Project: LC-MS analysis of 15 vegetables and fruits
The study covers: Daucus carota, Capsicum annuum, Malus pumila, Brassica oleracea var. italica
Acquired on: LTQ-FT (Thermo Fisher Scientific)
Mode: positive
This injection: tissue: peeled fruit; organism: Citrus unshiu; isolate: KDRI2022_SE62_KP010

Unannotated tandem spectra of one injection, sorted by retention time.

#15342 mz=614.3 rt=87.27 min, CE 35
295.0=40
359.0=44
363.3=26
380.7=24
408.6=26
491.3=46
500.5=34
523.9=36
533.1=42
555.3=38
560.9=25
567.7=36
568.3=42
572.3=81
573.5=29
596.2=100
597.2=34
597.8=44

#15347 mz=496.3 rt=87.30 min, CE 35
184.1=100
478.4=81

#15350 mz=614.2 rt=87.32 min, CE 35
200.0=29
234.9=30
311.4=26
351.8=27
364.0=29
441.3=30
457.5=26
517.9=37
553.4=54
568.0=38
569.9=32
572.3=91
573.2=37
579.0=94
582.2=38
595.6=100
596.4=64
597.4=37

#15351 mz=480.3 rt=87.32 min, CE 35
164.9=5
201.9=4
254.8=9
277.0=4
292.6=4
339.4=100
367.8=4
381.3=4
399.1=4
419.2=10
420.1=6
422.6=6
425.0=6
436.4=4
444.9=6
456.7=5
462.1=91
463.2=11

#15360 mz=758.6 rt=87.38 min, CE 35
235.2=36
281.1=38
314.7=25
337.3=28
516.6=26
569.4=25
575.9=27
578.0=36
642.1=26
672.4=32
691.3=27
699.4=26
712.0=26
715.6=34
719.7=45
726.0=40
730.3=37
740.3=100

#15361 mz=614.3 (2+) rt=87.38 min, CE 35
311.5=19
447.2=24
452.6=44
492.4=26
517.6=63
528.3=21
539.2=33
544.8=30
560.6=21
567.7=92
570.2=39
572.3=100
573.2=27
577.8=31
578.5=26
590.8=79
595.7=50
596.4=84

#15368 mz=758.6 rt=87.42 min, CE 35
281.1=41
445.5=30
486.7=29
496.5=74
502.7=86
551.5=26
570.9=25
589.4=37
598.2=37
606.4=29
613.3=24
637.4=42
667.3=59
712.3=38
716.8=52
721.8=49
740.3=63
741.0=100

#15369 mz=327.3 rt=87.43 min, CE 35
129.0=4
130.1=3
142.9=3
143.9=2
214.2=4
227.1=2
228.0=3
249.4=2
250.3=5
282.3=6
292.2=5
300.1=3
310.2=100

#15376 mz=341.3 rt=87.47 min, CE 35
109.1=2
121.0=3
135.0=4
143.1=2
247.3=6
299.2=3
305.3=4
323.3=100

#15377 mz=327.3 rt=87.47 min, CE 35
128.9=4
143.0=2
213.0=2
214.1=5
227.1=3
228.2=5
249.4=4
250.2=5
282.3=5
292.3=5
310.1=100
311.1=2

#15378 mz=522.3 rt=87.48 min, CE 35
183.9=3
263.3=18
271.3=2
309.4=3
311.6=2
337.4=59
402.6=36
403.6=5
406.4=3
417.2=6
435.2=4
444.1=2
448.7=3
461.5=4
478.1=3
503.6=17
504.3=100
505.2=5

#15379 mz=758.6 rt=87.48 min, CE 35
281.1=59
365.2=36
439.2=43
473.3=42
504.6=27
537.5=32
596.5=37
640.4=38
672.3=49
684.7=33
691.2=37
695.8=28
698.0=45
710.4=30
713.1=28
713.9=34
740.4=100
749.9=54

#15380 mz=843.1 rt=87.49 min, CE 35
339.2=33
397.0=20
439.5=26
483.4=21
523.4=23
547.4=22
569.4=30
613.6=21
697.6=18
699.6=30
711.1=17
781.2=24
782.3=18
796.6=23
797.6=33
806.3=20
824.2=35
825.6=100

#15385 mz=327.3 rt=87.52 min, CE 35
109.0=3
110.9=3
112.0=2
129.0=4
130.0=2
155.0=2
155.9=2
200.0=3
214.1=4
227.2=3
228.2=6
249.2=2
250.2=8
268.2=2
282.3=7
292.2=5
300.1=3
310.2=100

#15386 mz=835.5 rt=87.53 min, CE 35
307.3=22
319.5=21
401.5=20
424.3=20
459.1=16
465.5=21
483.5=45
513.4=42
556.3=27
565.3=58
606.9=20
649.7=18
665.2=24
705.2=19
729.3=43
763.4=16
776.7=40
817.3=100

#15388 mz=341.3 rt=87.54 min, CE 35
123.0=3
247.2=3
249.2=2
297.1=2
298.9=2
301.2=4
307.1=6
325.2=100

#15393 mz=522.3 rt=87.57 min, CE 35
184.1=4
245.4=7
263.2=8
293.3=3
337.3=47
350.2=2
402.6=16
403.6=6
417.2=13
436.5=4
480.9=2
488.2=2
503.8=18
504.4=100
505.5=6
513.0=2

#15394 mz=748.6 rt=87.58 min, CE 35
273.2=34
290.5=47
344.2=40
363.6=45
379.5=40
518.1=68
567.4=34
571.4=49
626.8=54
627.4=48
650.3=35
671.4=59
688.5=38
690.3=44
712.4=72
730.4=100
731.1=40
732.0=94

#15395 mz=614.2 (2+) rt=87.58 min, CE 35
355.1=45
375.3=40
423.7=39
425.3=42
525.8=52
554.4=49
555.4=43
560.4=46
567.9=45
570.2=52
572.2=98
573.3=74
577.4=66
578.4=43
595.3=64
596.1=100
597.0=65
604.7=37

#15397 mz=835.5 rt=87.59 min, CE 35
258.9=51
341.1=50
351.2=34
455.2=36
509.3=35
522.9=32
583.3=32
635.5=47
659.7=37
730.1=46
731.2=83
750.7=49
789.4=36
799.3=33
800.2=53
816.0=39
817.1=96
817.7=100

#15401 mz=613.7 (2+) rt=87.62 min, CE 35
285.0=25
309.4=22
349.4=24
361.4=21
393.1=26
486.3=26
525.1=22
555.1=26
567.8=25
568.7=37
572.2=56
573.2=51
576.8=39
578.3=63
579.5=24
595.5=100
596.3=47
779.7=28

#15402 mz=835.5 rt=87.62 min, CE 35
353.3=33
381.3=65
404.3=45
409.3=39
477.5=35
557.4=32
575.3=31
607.5=55
610.2=58
677.4=32
705.2=92
725.5=31
747.3=35
773.8=39
775.7=33
785.3=32
817.0=100
817.7=41

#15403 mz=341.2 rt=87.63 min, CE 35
255.2=3
301.2=4
307.3=5
325.2=100

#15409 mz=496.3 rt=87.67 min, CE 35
184.0=43
478.4=100

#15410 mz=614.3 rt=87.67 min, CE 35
294.2=33
307.5=18
345.3=16
351.0=19
379.5=19
381.4=39
406.0=17
415.4=33
441.8=18
480.7=16
529.7=30
556.1=20
572.3=66
573.4=55
576.7=21
579.5=39
595.6=85
596.4=100

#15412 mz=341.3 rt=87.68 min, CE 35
108.9=3
123.0=2
247.1=3
249.3=2
301.3=4
307.2=6
325.2=100

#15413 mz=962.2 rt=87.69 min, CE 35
291.4=34
323.2=17
591.4=28
620.8=24
681.4=19
685.4=31
700.5=17
729.4=17
751.4=100
760.6=23
843.3=38
871.2=35
873.4=27
887.3=40
901.8=60
905.9=22
927.2=18
943.3=47

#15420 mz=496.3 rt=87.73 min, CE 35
184.0=43
478.4=100

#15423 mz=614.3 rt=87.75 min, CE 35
195.1=24
263.0=28
349.5=15
402.3=15
428.2=20
433.1=26
451.4=16
525.5=25
528.5=17
540.6=18
554.9=19
568.5=17
570.5=15
572.2=100
578.4=40
596.1=80
597.0=37
605.9=18

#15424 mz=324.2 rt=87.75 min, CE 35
212.0=3
268.1=100
306.2=2

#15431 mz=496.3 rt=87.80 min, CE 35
184.0=39
478.4=100

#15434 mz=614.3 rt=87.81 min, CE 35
249.1=13
263.5=17
351.5=15
538.2=14
554.3=20
555.4=16
567.7=13
568.9=19
569.7=13
572.2=100
573.2=22
578.3=34
579.4=26
581.5=14
582.6=21
595.3=45
596.4=35
597.2=29

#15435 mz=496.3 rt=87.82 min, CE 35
184.0=46
185.0=10
267.2=3
337.3=2
367.4=2
407.5=2
412.6=3
439.3=6
441.3=3
478.6=54
479.5=100

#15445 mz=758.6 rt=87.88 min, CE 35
280.0=53
473.1=32
502.9=81
513.4=31
552.6=46
553.6=31
561.6=31
567.9=51
577.8=100
582.9=30
668.6=53
698.8=41
704.1=34
722.2=76
724.1=36
726.5=52
729.9=53
739.9=48

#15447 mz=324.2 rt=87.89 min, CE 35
212.1=3
268.1=100

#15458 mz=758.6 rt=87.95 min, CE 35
395.5=67
408.1=71
431.2=35
444.0=33
449.0=58
502.3=49
528.2=48
578.0=34
584.5=38
614.5=70
626.4=34
688.9=40
712.2=72
713.1=38
721.6=46
722.3=100
723.3=74
740.2=54

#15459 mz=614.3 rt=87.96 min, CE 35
191.0=17
254.1=38
308.9=20
343.0=28
398.3=25
399.4=20
415.6=35
465.3=18
568.7=19
569.5=26
570.6=34
572.2=32
573.2=41
578.7=41
586.5=27
595.8=28
596.5=59
597.2=100

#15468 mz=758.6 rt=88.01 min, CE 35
354.2=41
382.1=41
409.5=42
478.9=40
501.5=27
518.2=37
520.9=28
562.1=54
581.3=71
620.2=35
654.6=29
678.0=54
681.8=34
684.2=87
722.0=100
722.7=54
726.4=64
739.6=97

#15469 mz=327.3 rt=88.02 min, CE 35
111.0=3
128.9=4
130.0=3
143.0=2
200.2=3
213.0=3
214.2=4
216.1=2
227.0=2
228.1=6
249.1=4
250.2=7
282.3=6
291.7=3
292.4=4
309.6=16
310.3=100
311.2=3

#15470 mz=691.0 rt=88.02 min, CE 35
223.3=34
290.3=26
390.1=20
433.2=21
465.5=24
499.2=28
504.6=28
529.3=20
545.5=26
558.7=24
572.7=27
603.6=37
611.5=24
629.9=40
633.5=44
672.6=100
673.5=28
675.6=22

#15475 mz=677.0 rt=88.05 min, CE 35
293.2=45
347.5=37
363.2=33
469.4=36
483.9=34
514.3=32
532.7=49
545.4=47
589.5=60
599.3=33
616.4=42
617.4=40
619.5=47
625.2=45
641.1=43
658.3=100
659.5=56
667.6=49

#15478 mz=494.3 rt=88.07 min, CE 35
353.3=100
420.4=3
436.4=3
476.4=11

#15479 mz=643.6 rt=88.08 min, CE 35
216.9=7
297.2=10
307.4=9
335.5=20
381.3=9
395.3=9
409.2=7
411.2=7
419.2=10
555.4=8
558.6=7
569.0=14
583.1=8
583.7=11
597.4=9
608.9=10
625.3=100
633.7=9

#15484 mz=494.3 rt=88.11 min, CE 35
346.3=2
353.3=100
476.3=15

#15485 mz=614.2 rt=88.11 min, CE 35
339.1=19
347.4=30
350.3=16
408.4=15
441.2=16
467.4=15
481.5=26
514.3=16
533.4=38
570.2=25
572.2=100
573.4=59
577.5=19
578.8=25
595.4=30
596.2=54
597.1=63
603.2=29

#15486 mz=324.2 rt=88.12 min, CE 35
212.1=4
268.1=100

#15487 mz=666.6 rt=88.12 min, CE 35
406.3=42
421.4=78
443.7=68
473.7=53
475.3=71
498.5=62
500.6=46
503.5=43
536.5=49
542.4=74
577.8=67
592.4=52
620.4=48
634.3=100
648.1=96
648.9=49
649.7=43
653.0=82

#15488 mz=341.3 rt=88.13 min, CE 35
109.0=2
123.0=3
137.1=3
247.2=3
249.2=3
301.2=4
307.2=6
325.2=100
326.3=2

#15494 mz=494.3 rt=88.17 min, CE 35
322.4=3
353.3=100
476.2=11

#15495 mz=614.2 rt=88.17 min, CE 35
198.2=41
223.0=27
324.7=27
337.7=26
399.7=30
438.9=37
483.4=30
514.5=24
525.4=32
538.5=44
555.3=71
564.4=28
572.3=98
573.2=96
575.5=27
595.6=90
596.3=100
597.0=78

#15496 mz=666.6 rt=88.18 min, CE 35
256.0=14
317.4=14
351.3=12
377.3=25
390.4=12
393.4=12
486.2=16
498.1=15
518.5=17
525.9=14
550.8=17
568.7=14
578.5=19
607.5=12
631.1=23
634.7=14
648.4=100
649.5=30

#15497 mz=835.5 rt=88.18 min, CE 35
356.2=41
441.2=70
477.4=34
491.5=34
497.4=63
539.4=34
591.3=100
630.9=37
635.3=53
702.2=36
705.5=47
736.7=37
761.5=40
772.1=65
789.5=37
800.5=64
802.5=44
816.6=37

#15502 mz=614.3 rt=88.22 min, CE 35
285.1=20
351.1=18
415.4=18
494.3=15
540.3=22
555.4=35
567.7=22
568.8=17
571.5=16
572.4=40
573.2=17
578.4=20
579.4=23
587.5=30
591.0=22
595.8=100
596.8=52
614.7=32

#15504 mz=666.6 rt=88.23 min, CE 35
221.1=19
336.3=17
408.0=16
420.5=17
491.5=16
543.1=21
567.4=26
573.7=20
576.5=20
578.6=24
592.0=14
606.9=34
615.7=17
618.5=17
620.3=53
631.1=26
648.5=100
649.2=33

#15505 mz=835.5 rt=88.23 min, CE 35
410.1=18
475.2=20
543.4=19
545.7=18
554.7=22
595.4=38
635.1=21
676.6=28
705.6=23
773.3=26
776.9=18
789.0=17
791.5=62
794.5=16
797.1=17
817.1=100
817.8=32
818.5=17

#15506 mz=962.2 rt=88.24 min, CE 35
339.3=53
368.9=43
381.3=17
515.1=79
517.5=20
533.1=25
539.5=21
565.3=26
614.3=36
690.1=18
736.2=27
773.9=31
883.7=47
916.4=21
917.2=48
926.6=37
943.9=100
944.7=70

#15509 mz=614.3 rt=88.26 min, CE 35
281.0=19
381.2=31
407.3=32
466.9=22
524.2=38
542.2=21
565.2=41
568.4=19
570.6=34
572.2=64
573.2=59
578.1=20
579.1=27
581.8=35
595.5=30
596.9=100
597.6=20
605.6=23

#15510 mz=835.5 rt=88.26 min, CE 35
350.4=33
353.1=47
499.2=70
509.4=39
535.5=34
539.5=33
547.5=49
575.5=41
622.1=32
634.7=54
650.1=36
679.4=32
714.9=53
731.7=31
747.5=37
771.3=45
816.8=37
817.6=100

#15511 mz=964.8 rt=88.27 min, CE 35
360.4=30
394.9=39
446.2=15
454.4=14
481.2=15
634.5=53
645.5=25
719.5=21
726.9=18
734.4=23
798.3=14
817.4=100
838.1=26
859.5=23
904.0=21
904.7=33
918.2=25
946.6=80

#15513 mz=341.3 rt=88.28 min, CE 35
123.0=3
255.1=2
301.3=3
307.3=5
325.2=100

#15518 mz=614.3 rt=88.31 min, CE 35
253.0=26
285.2=39
306.3=27
361.6=30
419.4=28
424.8=31
455.4=25
547.0=40
550.8=44
555.4=36
567.5=51
568.4=30
571.2=33
572.5=100
573.3=86
579.3=51
596.1=69
597.7=51

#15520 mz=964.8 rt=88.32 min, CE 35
285.0=71
372.2=50
414.4=64
458.2=59
521.2=83
523.1=48
546.5=79
605.4=79
649.4=50
674.2=58
676.5=70
764.7=86
866.5=50
870.3=53
905.9=100
906.6=53
914.2=49
947.0=94

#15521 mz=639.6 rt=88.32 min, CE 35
205.0=18
351.2=13
369.3=16
371.2=12
373.0=15
387.3=13
389.2=64
406.9=63
467.5=9
507.5=10
509.2=13
535.2=9
577.6=15
579.6=14
581.7=16
603.3=14
611.6=16
621.5=100

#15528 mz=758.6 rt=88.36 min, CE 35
259.1=29
375.5=37
393.3=24
419.3=25
423.3=22
436.3=30
440.4=29
450.4=29
452.8=24
473.5=46
507.7=33
603.4=32
645.3=37
669.5=33
686.1=24
711.8=31
739.8=100
740.7=37

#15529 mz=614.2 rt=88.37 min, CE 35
179.0=24
226.9=45
242.7=30
334.5=30
383.0=26
399.3=23
427.3=27
483.3=31
509.1=34
543.2=38
567.4=24
572.3=100
573.2=58
579.3=30
581.4=25
595.7=44
596.4=90
597.2=70

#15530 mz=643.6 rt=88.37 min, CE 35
209.1=30
267.2=20
281.1=29
323.2=26
335.5=28
473.2=23
527.4=19
541.6=19
555.3=33
564.1=28
565.4=19
569.7=25
583.4=38
585.5=17
597.2=21
607.9=36
625.3=100
626.3=26

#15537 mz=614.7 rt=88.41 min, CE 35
235.2=18
238.1=17
311.3=22
323.2=17
410.3=17
438.0=38
499.3=19
515.3=16
540.2=21
555.4=20
561.4=22
572.2=100
573.0=21
573.7=21
579.2=38
596.3=45
597.4=99
605.2=22

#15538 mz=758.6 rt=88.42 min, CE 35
281.2=48
299.2=37
316.1=40
426.5=30
438.2=34
483.3=31
494.3=32
507.3=44
560.0=34
572.5=34
578.1=33
627.6=36
681.4=49
684.6=28
704.9=37
713.1=55
739.6=40
740.3=100

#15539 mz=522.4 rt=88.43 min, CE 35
184.1=79
245.3=2
263.2=4
337.4=22
402.4=5
403.7=2
417.0=5
486.3=3
502.6=3
504.3=100

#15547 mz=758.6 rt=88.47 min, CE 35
305.2=27
315.2=42
317.3=22
348.1=21
502.4=20
525.3=18
527.5=18
578.3=29
592.5=36
596.0=22
670.4=17
683.3=34
722.3=27
726.3=22
739.6=41
740.4=100
742.5=18
758.4=23

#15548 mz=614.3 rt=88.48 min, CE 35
401.4=18
409.3=19
430.5=20
436.2=19
471.5=21
521.2=35
532.5=27
539.8=18
541.9=20
555.4=27
564.2=17
572.3=72
573.4=27
578.3=29
579.1=47
595.5=100
596.5=93
597.3=74

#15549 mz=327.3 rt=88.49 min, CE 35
128.8=5
143.1=3
156.0=3
213.1=2
214.1=6
216.1=4
228.1=4
229.2=2
230.2=2
234.1=3
249.2=3
250.3=8
282.4=6
292.2=6
297.1=4
300.2=3
309.7=16
310.3=100

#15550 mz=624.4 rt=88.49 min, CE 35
207.3=3
274.0=3
305.4=2
361.4=9
373.3=4
379.4=3
427.1=100
434.5=4
443.6=2
462.0=2
534.0=3
571.4=5
577.4=3
578.4=3
579.6=3
588.7=6
605.9=3
606.5=8

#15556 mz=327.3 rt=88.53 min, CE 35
129.0=4
129.9=4
155.0=2
156.0=2
213.2=2
214.1=6
216.0=3
228.2=4
230.2=3
234.1=4
250.2=4
268.2=2
282.2=8
292.2=8
297.2=5
300.2=3
309.5=11
310.2=100
